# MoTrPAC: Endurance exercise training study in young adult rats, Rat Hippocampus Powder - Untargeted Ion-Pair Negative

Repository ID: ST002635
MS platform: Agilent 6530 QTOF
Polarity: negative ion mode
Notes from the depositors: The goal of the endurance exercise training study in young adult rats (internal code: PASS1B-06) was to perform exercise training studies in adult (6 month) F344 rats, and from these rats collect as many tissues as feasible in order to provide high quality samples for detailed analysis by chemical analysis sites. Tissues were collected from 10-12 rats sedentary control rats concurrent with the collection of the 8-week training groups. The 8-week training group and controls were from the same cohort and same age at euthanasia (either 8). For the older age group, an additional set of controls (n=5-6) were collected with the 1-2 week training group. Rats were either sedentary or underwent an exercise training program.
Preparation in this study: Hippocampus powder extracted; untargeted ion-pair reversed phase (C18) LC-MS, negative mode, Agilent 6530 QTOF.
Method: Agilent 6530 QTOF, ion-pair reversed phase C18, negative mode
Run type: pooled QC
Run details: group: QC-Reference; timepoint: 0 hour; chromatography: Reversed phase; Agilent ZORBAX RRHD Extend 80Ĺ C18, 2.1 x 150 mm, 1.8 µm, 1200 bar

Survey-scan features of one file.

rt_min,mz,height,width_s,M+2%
13.52,513.011,1.3e3,9,-
13.52,543.016,1.2e3,15,-
13.52,886.078,1.1e3,14,-
13.52,939.063,1.1e3,7,-
13.54,619.024,3.8e3,29,-
13.54,669.028,3.7e3,45,-
13.54,637.023,3.6e3,46,-
13.54,679.039,3.2e3,23,91
13.54,717.037,3.1e3,49,-
13.54,817.045,2.9e3,35,-
13.54,781.047,2.7e3,20,-
13.54,723.047,2.7e3,13,-
13.54,639.029,2.7e3,57,-
13.54,837.054,2.6e3,18,-
13.54,843.054,2.6e3,48,-
13.54,760.045,2.3e3,16,-
13.54,752.055,2.3e3,11,-
13.54,706.047,2.0e3,16,-
13.54,708.042,2.0e3,24,-
13.54,812.041,2.0e3,5,-
13.54,850.054,1.9e3,13,-
13.54,901.061,1.8e3,31,-
13.54,464.302,1.8e3,5,-
13.54,596.015,1.8e3,18,-
13.54,883.057,1.7e3,15,-
13.54,654.041,1.6e3,14,-
13.54,131.945,1.4e3,9,-
13.54,626.045,1.3e3,6,-
13.54,586.023,1.3e3,8,-
13.54,507.011,1.3e3,8,-
13.54,533.015,1.2e3,8,-
13.54,495.014,1.1e3,12,-
13.55,687.027,3.4e3,25,-
13.55,761.042,3.4e3,46,-
13.55,805.047,3.3e3,38,-
13.55,663.027,3.2e3,36,-
13.55,777.041,3.2e3,43,-
13.55,655.029,2.8e3,44,-
13.55,861.060,2.4e3,14,-
13.55,704.043,2.3e3,31,-
13.55,770.056,2.3e3,28,-
13.55,563.017,2.1e3,11,-
13.55,716.044,2.1e3,40,-
13.55,674.038,2.1e3,30,-
13.55,603.022,2.0e3,15,-
13.55,798.051,1.9e3,36,-
13.55,60.422,1.3e3,7,-
13.55,521.008,1.3e3,15,-
13.55,908.054,1.3e3,9,-
13.55,59.598,1.2e3,8,-
13.55,578.023,1.2e3,8,-
13.55,982.020,1.2e3,7,-
13.55,600.013,1.2e3,16,-
13.55,60.463,1.1e3,6,-
13.55,59.559,1.1e3,8,-
13.57,739.041,3.6e3,51,-
13.57,647.031,3.0e3,50,-
13.57,593.022,2.9e3,21,-
13.57,827.046,2.7e3,31,-
13.57,839.050,2.5e3,47,-
13.57,658.040,1.7e3,41,-
13.57,474.985,1.7e3,7,-
13.57,636.021,1.7e3,35,-
13.57,925.070,1.6e3,12,-
13.57,652.027,1.6e3,11,-
13.57,531.012,1.5e3,8,-
13.57,50.215,1.4e3,7,-
13.57,416.276,1.3e3,5,-
13.57,59.481,1.3e3,6,-
13.57,61.290,1.2e3,6,-
13.57,959.065,1.2e3,15,-
13.57,59.637,1.2e3,7,-
13.57,60.384,1.2e3,5,-
13.57,929.065,1.2e3,16,-
13.57,910.069,1.2e3,26,-
13.59,733.037,4.1e3,44,-
13.59,683.034,3.8e3,45,81
13.59,671.033,3.6e3,43,-
13.59,701.033,3.4e3,38,-
13.59,751.038,3.4e3,54,90
13.59,787.045,3.4e3,39,-
13.59,821.051,3.3e3,24,-
13.59,705.036,3.2e3,51,-
13.59,783.051,3.2e3,34,-
13.59,387.026,3.1e3,56,-
13.59,809.048,2.9e3,19,-
13.59,815.050,2.8e3,43,-
13.59,652.037,2.6e3,31,-
13.59,786.054,2.4e3,30,-
13.59,607.022,2.2e3,11,-
13.59,873.059,2.1e3,25,-
13.59,510.129,2.1e3,5,-
13.59,800.054,2.0e3,38,-
13.59,736.059,2.0e3,13,-
13.59,644.032,1.9e3,8,-
13.59,887.056,1.9e3,13,-
13.59,913.066,1.9e3,17,-
13.59,919.062,1.8e3,21,-
13.59,830.054,1.8e3,38,-
13.59,617.088,1.7e3,10,-
13.59,889.052,1.7e3,9,-
13.59,561.015,1.6e3,14,-
13.59,891.058,1.6e3,50,-
13.59,634.020,1.6e3,8,-
13.59,532.112,1.4e3,10,-
13.59,59.519,1.4e3,9,-
13.59,509.007,1.0e3,10,-
13.60,449.151,3.1e3,7,-
13.60,801.050,3.0e3,24,-
13.60,661.028,2.9e3,19,-
13.60,631.020,2.8e3,15,-
13.60,807.049,2.7e3,46,-
13.60,825.052,2.6e3,39,-
13.60,609.021,2.5e3,22,-
13.60,750.043,2.1e3,23,-
13.60,678.031,2.1e3,25,-
13.60,694.042,2.0e3,44,-
13.60,636.037,1.9e3,11,-
13.60,905.060,1.9e3,17,-
13.60,756.045,1.7e3,31,-
13.60,616.024,1.5e3,21,-
13.60,622.029,1.4e3,18,-
13.60,377.190,1.3e3,13,-
13.62,795.040,3.7e3,30,-
13.62,741.041,3.6e3,55,107
13.62,695.033,3.5e3,55,-
13.62,737.042,3.1e3,52,-
13.62,767.041,2.8e3,21,-
13.62,819.053,2.6e3,35,-
13.62,738.038,2.2e3,18,-
13.62,720.040,2.2e3,21,-
13.62,834.054,1.8e3,49,-
13.62,776.053,1.7e3,12,-
13.62,702.049,1.6e3,7,-
13.62,836.051,1.6e3,34,-
13.62,872.057,1.6e3,14,-
13.62,571.022,1.6e3,10,-
13.62,892.059,1.6e3,28,-
13.62,646.030,1.5e3,16,-
13.62,614.026,1.5e3,26,-
13.62,895.049,1.4e3,5,-
13.62,522.998,1.2e3,14,-
13.64,445.200,3.9e3,6,-
13.64,727.034,3.5e3,47,103
13.64,771.044,3.2e3,52,-
13.64,791.051,3.1e3,20,-
13.64,699.031,3.1e3,14,-
13.64,749.050,2.7e3,7,-
13.64,799.050,2.7e3,23,-
13.64,722.044,2.6e3,27,-
13.64,855.057,2.4e3,32,-
13.64,710.036,2.2e3,14,-
13.64,748.046,2.2e3,23,-
13.64,676.045,2.2e3,24,-
13.64,688.043,2.0e3,29,-
13.64,642.039,2.0e3,16,-
13.64,877.061,1.8e3,18,-
13.64,628.040,1.7e3,11,-
13.64,660.038,1.6e3,41,-
13.64,918.060,1.4e3,12,-
13.64,874.054,1.4e3,33,-
13.64,951.058,1.4e3,37,-
13.64,63.994,1.2e3,12,-
13.64,894.062,1.1e3,16,-
13.64,594.038,1.1e3,4,-
13.65,755.043,3.0e3,54,-
13.65,649.025,2.9e3,49,-
13.65,829.054,2.8e3,28,-
13.65,825.045,2.3e3,11,-
13.65,840.059,2.3e3,17,-
13.65,841.054,2.2e3,28,-
13.65,832.065,1.8e3,10,-
13.65,909.065,1.6e3,17,-
13.65,895.063,1.5e3,6,-
13.65,575.011,1.4e3,12,-
13.65,529.008,1.4e3,12,-
13.65,626.023,1.3e3,8,-
13.65,890.046,1.3e3,6,-
13.65,914.055,1.1e3,8,-
13.67,789.046,3.5e3,35,-
13.67,783.044,3.2e3,19,110
13.67,759.041,3.2e3,45,-
13.67,837.050,2.3e3,21,-
13.67,381.166,2.3e3,4,-
13.67,698.033,2.3e3,12,-
13.67,712.046,2.2e3,26,-
13.67,762.049,2.2e3,5,-
13.67,430.292,2.2e3,5,-
13.67,611.022,2.2e3,11,-
13.67,778.044,2.1e3,37,-
13.67,710.041,1.9e3,28,-
13.67,766.043,1.9e3,6,-
13.67,684.027,1.8e3,8,-
13.67,796.039,1.8e3,8,-
13.67,885.063,1.8e3,20,-
13.67,581.015,1.8e3,20,-
13.67,808.048,1.7e3,39,-
13.67,879.052,1.6e3,7,-
13.67,648.033,1.6e3,22,-
13.67,632.025,1.5e3,24,-
13.67,866.068,1.4e3,29,-
13.67,529.139,1.4e3,4,-
13.67,555.018,1.3e3,10,-
13.67,539.010,1.2e3,12,-
13.67,916.068,1.1e3,22,-
13.69,1166.696,4.0e3,36,-
13.69,797.048,3.2e3,40,-
13.69,803.045,2.8e3,48,-
13.69,653.028,2.6e3,28,-
13.69,696.036,2.4e3,32,-
13.69,444.162,2.3e3,6,-
13.69,746.044,2.2e3,21,-
13.69,664.029,2.0e3,28,-
13.69,577.014,1.9e3,12,-
13.69,883.067,1.7e3,15,-
13.69,870.060,1.7e3,53,-
13.69,848.063,1.6e3,20,-
13.69,537.012,1.6e3,7,-
13.69,668.045,1.6e3,6,-
13.69,838.048,1.5e3,9,-
13.69,844.058,1.5e3,31,-
13.69,937.068,1.2e3,22,-
13.69,618.016,1.0e3,6,-
13.70,713.033,3.3e3,22,-
13.70,779.046,3.2e3,51,-
13.70,605.011,2.5e3,16,-
13.70,818.061,2.4e3,22,-
13.70,613.020,2.3e3,14,-
13.70,744.044,2.2e3,37,-
13.70,774.048,2.1e3,23,-
13.70,764.046,2.1e3,18,-
13.70,754.047,2.0e3,33,-
13.70,858.057,1.8e3,7,-
13.70,896.057,1.4e3,10,-
13.70,539.018,1.3e3,8,-
13.70,874.068,1.2e3,14,-
13.72,667.025,2.8e3,17,-
13.72,643.027,2.5e3,25,-
13.72,796.056,2.2e3,21,-
13.72,790.055,2.0e3,22,-
13.72,1122.998,2.0e3,44,-
13.72,842.055,1.9e3,21,-
13.72,824.054,1.9e3,47,-
13.72,662.040,1.9e3,20,-
13.72,832.055,1.7e3,8,-
13.72,889.065,1.5e3,12,-
13.72,880.066,1.5e3,36,-
13.72,862.055,1.5e3,10,-
13.72,985.003,1.4e3,17,-
13.74,758.038,2.2e3,20,-
13.74,500.252,2.1e3,5,-
13.74,846.061,2.0e3,18,-
13.74,802.053,2.0e3,29,-
13.74,768.059,1.9e3,13,-
13.74,513.001,1.5e3,11,-
13.74,912.060,1.4e3,21,-
13.74,541.013,1.3e3,12,-
13.74,919.052,1.2e3,11,-
13.74,902.057,1.1e3,9,-
13.75,679.029,2.8e3,16,-
13.75,826.045,2.6e3,30,-
13.75,757.526,2.1e3,8,-
13.75,810.057,2.0e3,19,-
13.75,888.061,1.6e3,22,-
13.75,898.058,1.3e3,11,-
13.75,672.046,1.3e3,8,-
13.75,907.076,1.2e3,5,-
13.75,328.198,1.0e3,16,-
13.77,796.496,2.7e3,6,-
13.77,760.039,2.1e3,27,-
13.77,714.030,1.8e3,18,-
13.77,850.069,1.6e3,6,-
13.77,593.017,1.6e3,22,-
13.77,917.064,1.5e3,10,-
13.77,922.058,1.2e3,13,-
13.77,763.522,1.2e3,5,-
13.79,995.658,3.2e3,4,-
13.79,782.482,2.5e3,6,-
13.79,567.389,2.4e3,5,-
13.79,692.043,2.0e3,21,-
13.79,835.568,1.9e3,7,-
13.79,804.524,1.8e3,6,-
13.79,734.055,1.7e3,6,-
13.79,856.053,1.6e3,25,-
13.79,543.008,1.3e3,9,-
13.80,803.533,2.6e3,4,-
13.80,728.034,2.2e3,15,-
13.80,775.042,2.2e3,8,-
13.80,720.043,2.0e3,11,-
13.80,619.015,2.0e3,12,-
13.80,703.364,1.9e3,5,-
13.80,854.054,1.8e3,39,-
13.80,810.046,1.7e3,24,-
13.80,848.053,1.6e3,8,-
13.80,63.993,1.6e3,4,-
13.80,908.070,1.4e3,14,-
13.80,712.413,1.3e3,5,-
13.80,881.072,1.3e3,14,-
13.80,445.302,1.2e3,4,-
13.80,914.051,1.0e3,13,-
13.82,525.271,4.4e3,6,-
13.82,868.064,2.8e3,59,-
13.82,815.042,2.1e3,9,-
13.82,859.053,2.1e3,15,-
13.82,652.020,1.5e3,14,-
13.82,547.255,1.4e3,5,-
13.82,558.326,1.3e3,4,-
13.82,904.066,1.2e3,13,-
13.84,143.992,2.8e3,43,-
13.84,770.048,2.2e3,13,-
13.84,876.062,1.8e3,25,-
13.84,818.053,1.7e3,13,-
13.84,900.065,1.3e3,28,-
13.84,899.054,1.2e3,9,-
13.84,920.067,1.0e3,23,-
13.85,788.043,1.8e3,12,-
13.85,814.061,1.7e3,21,-
13.85,732.040,1.6e3,10,-
13.85,768.045,1.4e3,11,-
13.85,858.043,1.3e3,4,-
13.85,494.331,1.2e3,7,-
13.85,632.014,1.1e3,8,-
13.85,577.014,1.1e3,8,-
13.87,496.306,2.8e3,9,-
13.87,746.036,1.8e3,14,-
13.87,832.064,1.7e3,13,-
13.87,844.064,1.7e3,7,-
13.87,514.361,1.7e3,4,-
13.87,879.063,1.6e3,11,-
13.87,796.044,1.5e3,11,-
13.87,867.064,1.3e3,11,-
13.87,884.057,1.1e3,9,-
13.89,287.121,2.9e3,5,-
13.89,655.011,1.9e3,15,-
13.89,472.259,1.7e3,6,-
13.89,643.013,1.6e3,15,-
13.89,850.063,1.5e3,17,-
13.89,706.036,1.3e3,11,-
13.89,894.045,1.0e3,8,-
13.90,407.279,3.9e3,6,-
13.90,769.053,1.8e3,6,-
13.90,693.020,1.8e3,14,-
13.90,678.015,1.8e3,7,-
13.90,659.018,1.8e3,12,-
13.90,474.981,1.6e3,23,-
13.90,596.000,1.6e3,17,-
13.90,862.075,1.5e3,14,-
13.90,786.047,1.5e3,16,-
13.90,696.029,1.4e3,7,-
13.90,738.038,1.4e3,11,-
13.90,895.043,1.4e3,14,-
13.90,601.013,1.3e3,10,-
13.90,848.064,1.3e3,16,-
13.90,912.062,1.3e3,7,-
13.90,1087.069,1.2e3,4,-
13.90,1173.068,1.2e3,7,-
13.90,1117.046,1.1e3,6,-
13.92,426.261,2.5e3,5,-
13.92,801.049,1.5e3,6,-
13.92,717.016,1.5e3,10,-
13.92,822.051,1.4e3,12,-
13.92,694.030,1.3e3,11,-
13.92,799.041,1.3e3,11,-
13.92,305.022,1.1e3,14,-
13.94,764.048,1.5e3,5,-
13.94,839.035,1.3e3,10,-
13.94,854.062,1.2e3,14,-
13.94,787.032,1.2e3,15,-
13.94,469.278,1.0e3,11,-
13.95,498.291,2.3e3,6,-
13.95,544.277,1.6e3,19,-
13.95,1129.062,1.6e3,12,-
13.95,720.026,1.6e3,10,-
13.95,651.012,1.4e3,9,-
13.95,681.006,1.3e3,5,-
13.95,1179.065,1.2e3,8,-
13.95,512.307,1.2e3,15,-
13.95,647.021,1.0e3,12,-
13.97,1047.041,1.8e3,10,-
13.97,1091.049,1.6e3,13,-
13.97,878.057,1.4e3,9,-
13.97,1037.051,1.3e3,10,-
13.97,907.048,1.3e3,19,-
13.97,1190.065,1.3e3,8,-
13.97,408.278,1.2e3,9,-
13.97,794.061,1.1e3,9,-
13.97,978.050,1.1e3,11,-
13.99,1179.045,1.9e3,8,-
13.99,546.264,1.6e3,6,-
13.99,761.036,1.5e3,7,-
13.99,1081.049,1.4e3,15,-
13.99,740.027,1.3e3,10,-
13.99,874.047,1.2e3,6,-
13.99,992.055,1.1e3,12,-
13.99,1017.038,1.0e3,10,-
14.00,401.898,4.2e3,55,-
14.00,473.220,3.7e3,21,-
14.00,1011.029,1.8e3,7,-
14.00,1121.047,1.7e3,12,-
14.00,1151.049,1.7e3,10,-
